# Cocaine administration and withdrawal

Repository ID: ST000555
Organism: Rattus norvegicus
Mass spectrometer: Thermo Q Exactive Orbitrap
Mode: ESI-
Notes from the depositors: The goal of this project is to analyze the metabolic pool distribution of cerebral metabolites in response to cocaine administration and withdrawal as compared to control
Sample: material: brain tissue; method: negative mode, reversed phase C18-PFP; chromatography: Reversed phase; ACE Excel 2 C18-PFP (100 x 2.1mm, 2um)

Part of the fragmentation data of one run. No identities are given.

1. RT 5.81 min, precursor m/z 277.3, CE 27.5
233.2,100.00  259.1,27.61  234.2,6.50
275.3,4.92  179.3,4.46  260.2,4.33
257.1,3.78  205.1,1.38  191.2,1.09
247.2,1.00

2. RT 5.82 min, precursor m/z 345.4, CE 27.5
313.3,100.00  314.3,23.54  331.3,4.84
327.4,1.46  332.3,1.45

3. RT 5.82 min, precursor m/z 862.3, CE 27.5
714.6,100.00  580.4,27.91  579.4,20.84
418.2,14.86  281.3,14.37  740.6,14.26
417.2,14.14  800.7,13.51  282.3,12.03
799.8,11.21  578.4,10.75  581.3,8.33
739.4,6.43  598.4,5.74  801.7,5.53
279.3,4.68  577.3,4.31  419.3,4.18
811.7,4.14  741.5,3.68  812.7,3.67
297.0,3.67

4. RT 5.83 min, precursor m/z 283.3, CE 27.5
283.2,100.00  265.2,99.02  174.1,36.74
266.3,23.18  135.1,21.69  255.2,19.08
264.6,15.42  199.2,15.21  83.0,13.34
238.9,11.83  159.1,11.21  187.2,11.11
161.1,8.63  211.1,8.29  253.0,7.03
240.2,6.68  223.1,6.14  157.0,5.87
109.0,5.42  189.0,5.34  267.2,4.95
163.1,4.90

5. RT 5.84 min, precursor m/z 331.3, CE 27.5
313.3,100.00  314.4,23.35  331.3,4.82

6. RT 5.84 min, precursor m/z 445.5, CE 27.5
313.3,100.00  415.3,33.25  314.2,19.90
427.3,13.01  191.0,9.56  416.4,9.28
428.4,5.37  295.2,4.52  331.4,4.02
402.4,1.54  192.1,1.52

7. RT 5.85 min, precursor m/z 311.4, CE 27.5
183.0,100.00  293.2,90.82  311.4,33.37
183.9,24.10  294.3,16.58  267.1,10.63
197.0,6.65  247.1,5.72  279.2,5.40
243.3,4.99  225.4,4.68  295.2,4.57
252.9,4.42  291.3,4.34  210.9,4.32
178.1,4.30  203.2,4.18  226.2,3.94
160.1,3.73  248.0,3.73  295.9,3.33
212.1,3.12

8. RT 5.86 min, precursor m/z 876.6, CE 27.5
728.6,100.00  714.5,44.80  742.7,44.78
743.7,21.09  754.6,11.65  741.7,10.95
729.6,7.11  715.5,6.38  744.7,6.35
813.7,4.27  825.8,3.78  281.3,3.72
740.8,3.19  712.4,2.89  755.6,2.82
799.6,1.63  814.6,1.49  253.2,1.04
812.7,1.03

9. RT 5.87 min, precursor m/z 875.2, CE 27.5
741.6,100.00  742.7,56.79  743.8,22.73
712.4,4.08  813.6,3.74  825.7,2.37
832.0,1.56  728.7,1.51  713.6,1.46
814.6,1.19  568.5,1.04

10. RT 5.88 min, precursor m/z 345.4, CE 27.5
313.3,100.00  314.3,14.71  331.2,3.39

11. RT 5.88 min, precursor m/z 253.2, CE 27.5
253.2,100.00  235.2,14.77  209.3,4.20
236.3,3.46  216.9,2.19  221.1,1.22
207.0,1.16  181.9,0.88  233.8,0.83
83.0,0.75  238.2,0.70  178.9,0.63
119.0,0.61

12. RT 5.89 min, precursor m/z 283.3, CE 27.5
265.2,100.00  283.2,63.33  174.0,54.83
187.1,29.17  266.3,18.52  135.0,16.22
189.1,15.99  199.1,14.93  253.0,11.93
264.0,8.49  161.2,7.79  251.2,6.80
175.1,5.22  83.1,5.03  238.2,3.87
239.1,3.65  202.9,3.55  173.1,3.54
242.9,3.51  183.2,3.31  197.3,3.09
184.0,2.95

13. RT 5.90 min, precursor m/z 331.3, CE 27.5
313.3,100.00  314.3,16.16  331.3,3.18

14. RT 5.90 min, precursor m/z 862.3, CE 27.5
714.6,100.00  800.6,26.44  741.7,18.64
740.6,14.42  799.7,14.07  715.7,7.37
739.6,6.43  785.7,5.00  801.6,4.71
812.8,4.50  742.7,4.47  728.8,4.39
798.5,3.99  579.4,3.85  811.8,3.61
580.4,3.55  810.5,3.51  842.1,3.46
281.3,3.25  784.8,2.57  417.4,2.26
578.5,2.21

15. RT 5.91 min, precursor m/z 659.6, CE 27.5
630.7,100.00  404.5,89.26  627.7,78.52
628.7,56.98  378.4,38.43  379.5,33.72
641.7,27.15  365.4,24.12  420.4,20.59
642.7,18.20  263.2,16.91  361.4,12.76
390.5,11.99  364.8,10.44  612.8,10.23
281.2,8.44  406.4,8.10  598.6,7.84
392.6,6.16  627.0,5.98  277.3,5.80
616.7,5.55

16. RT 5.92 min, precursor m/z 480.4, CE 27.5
409.4,100.00  424.3,68.41  408.6,14.15
423.2,6.93  425.4,6.01  437.4,2.77
421.3,2.03

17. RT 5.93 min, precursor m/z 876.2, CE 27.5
728.6,100.00  742.8,71.29  714.6,38.01
743.7,34.01  741.8,23.29  754.7,12.14
744.8,9.98  813.8,5.18  825.7,3.23
798.5,2.65  740.9,2.41  754.1,2.10
712.4,2.08  713.4,1.86  799.6,1.60
755.4,1.14  279.2,1.04

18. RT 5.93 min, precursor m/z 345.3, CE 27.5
313.3,100.00  314.3,15.16  331.3,3.40
327.2,1.34

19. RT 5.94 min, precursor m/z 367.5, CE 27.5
349.4,100.00  310.2,43.38  351.2,29.79
353.2,24.10  311.2,22.40  350.4,17.30
352.2,11.43  326.2,9.84  274.4,9.03
323.3,8.23  339.3,7.51  293.4,7.42
335.1,5.62  367.6,5.35  309.2,4.67
307.4,4.35  333.4,4.14  254.1,4.10
253.3,4.06  266.2,3.87  226.1,3.57
325.2,3.41

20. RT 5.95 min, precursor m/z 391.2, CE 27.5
299.2,100.00  317.2,43.80  273.3,1.92
147.1,1.34  245.3,1.11

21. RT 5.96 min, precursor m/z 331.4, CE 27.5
313.2,100.00  314.2,16.48  331.2,3.42

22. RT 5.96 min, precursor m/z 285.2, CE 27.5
267.2,100.00  174.0,83.11  201.2,16.52
268.2,15.04  189.1,9.46  265.3,7.82
159.0,7.09  123.1,6.50  161.1,5.78
239.2,5.05  109.0,4.66  205.2,3.60
163.1,3.45  243.3,3.10  135.1,2.81
186.1,2.55  255.1,2.51  242.2,2.32
283.3,2.20  181.1,2.16  146.1,2.02
83.0,2.01

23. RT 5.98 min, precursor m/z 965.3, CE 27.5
956.2,100.00  924.8,19.03  957.0,17.70
911.2,17.30  947.5,16.16  925.8,15.89
743.3,15.09  935.3,13.88  934.3,12.36
912.4,9.92  893.5,8.80  943.6,8.12
534.4,7.78  946.9,7.30  944.7,7.29
877.6,5.17  809.8,4.75  796.2,4.35
749.4,4.00  876.9,3.86  926.5,3.73
948.4,3.55

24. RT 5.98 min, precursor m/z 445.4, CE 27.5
313.4,100.00  415.4,32.57  314.4,18.71
427.3,12.21  416.4,9.75  191.0,9.17
428.3,4.42  295.3,4.02  331.3,3.43
192.1,1.43  296.3,1.18

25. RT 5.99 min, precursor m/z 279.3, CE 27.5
261.2,100.00  262.2,21.01  259.2,5.27
243.3,3.35  234.2,2.58  279.2,2.34
207.2,1.39  82.9,1.33

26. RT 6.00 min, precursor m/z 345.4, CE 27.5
313.3,100.00  314.3,21.07  331.3,5.37
327.3,1.44  332.4,1.28

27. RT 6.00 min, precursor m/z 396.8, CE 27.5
369.2,100.00  351.4,30.42  379.2,25.73
377.5,24.11  370.2,20.69  353.4,17.20
279.2,16.47  341.2,15.58  364.3,13.55
287.0,12.35  366.1,11.55  378.4,11.13
374.5,9.39  368.4,8.55  367.4,8.38
184.1,7.92  352.6,7.23  356.5,6.25
335.3,6.16  333.6,5.99  323.3,5.92
339.5,5.67

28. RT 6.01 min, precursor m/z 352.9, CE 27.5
336.2,100.00  337.2,91.80  324.5,54.45
279.1,42.39  294.9,38.06  347.3,27.19
335.3,21.90  334.1,21.14  310.5,17.55
338.2,15.70  320.2,15.48  235.4,12.53
353.0,12.38  307.5,12.35  291.4,12.18
292.5,11.01  325.5,10.61  183.0,10.50
309.4,10.33  314.4,10.16  237.3,9.60
277.4,9.46

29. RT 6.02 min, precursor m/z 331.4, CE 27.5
313.3,100.00  314.3,16.63  331.3,3.28

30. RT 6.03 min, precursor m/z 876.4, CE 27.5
728.6,100.00  714.5,87.55  742.7,50.93
743.7,24.00  741.6,13.12  729.6,12.65
715.6,12.59  754.5,9.83  813.7,7.31
744.7,6.54  279.2,5.17  825.8,3.14
786.4,2.67  755.5,2.62  798.5,2.09
799.7,2.03  826.8,1.96  756.6,1.52
255.4,1.49  740.7,1.49  814.8,1.46
800.6,1.16
